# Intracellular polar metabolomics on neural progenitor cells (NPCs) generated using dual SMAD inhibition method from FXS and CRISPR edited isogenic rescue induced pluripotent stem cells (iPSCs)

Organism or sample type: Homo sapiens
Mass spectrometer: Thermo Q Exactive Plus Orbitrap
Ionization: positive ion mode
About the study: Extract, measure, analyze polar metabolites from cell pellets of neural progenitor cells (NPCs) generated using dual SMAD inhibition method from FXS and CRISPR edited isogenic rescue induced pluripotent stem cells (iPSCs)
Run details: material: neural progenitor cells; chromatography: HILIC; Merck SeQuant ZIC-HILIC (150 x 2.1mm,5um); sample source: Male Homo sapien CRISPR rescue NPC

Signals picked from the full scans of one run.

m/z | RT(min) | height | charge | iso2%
84.045 | 5.88 | 2.3e5 | - | -
176.037 | 5.88 | 2.3e5 | - | -
300.201 | 5.88 | 2.0e5 | - | -
126.066 | 5.88 | 1.6e5 | - | -
220.118 | 5.88 | 1.6e5 | - | -
171.076 | 5.88 | 1.1e5 | - | -
120.081 | 5.88 | 8.4e4 | - | -
223.074 | 5.88 | 7.3e4 | - | -
161.071 | 5.88 | 6.2e4 | - | -
130.050 | 5.90 | 5.4e5 | - | -
354.078 | 5.90 | 2.2e5 | - | -
125.107 | 5.90 | 1.5e5 | - | -
472.161 | 5.90 | 1.1e5 | - | -
521.170 | 5.90 | 1.1e5 | - | -
169.133 | 5.90 | 6.9e4 | - | -
87.092 | 5.92 | 7.7e5 | - | -
155.118 | 5.92 | 2.1e5 | - | -
202.107 | 5.92 | 2.0e5 | - | -
409.183 | 5.92 | 1.6e5 | - | -
175.108 | 5.92 | 9.6e4 | - | -
112.076 | 5.92 | 8.4e4 | - | -
105.074 | 5.92 | 7.9e4 | - | -
187.144 | 5.92 | 6.9e4 | - | -
482.191 | 5.92 | 5.9e4 | - | -
283.069 | 5.95 | 2.6e5 | - | -
184.108 | 5.95 | 9.4e4 | - | -
154.053 | 5.95 | 8.9e4 | - | -
258.108 | 5.95 | 8.6e4 | - | -
170.064 | 5.95 | 7.7e4 | - | -
261.030 | 5.95 | 7.7e4 | - | -
601.334 | 5.97 | 1.9e5 | 1 | -
126.074 | 5.97 | 1.7e5 | - | -
165.113 | 5.97 | 1.4e5 | - | -
211.069 | 5.97 | 1.2e5 | - | -
163.108 | 5.97 | 8.5e4 | - | -
260.053 | 5.97 | 8.0e4 | - | -
227.064 | 5.97 | 7.0e4 | - | -
136.076 | 5.97 | 6.8e4 | - | -
107.061 | 6.00 | 3.6e5 | - | -
339.373 | 6.00 | 1.7e5 | - | -
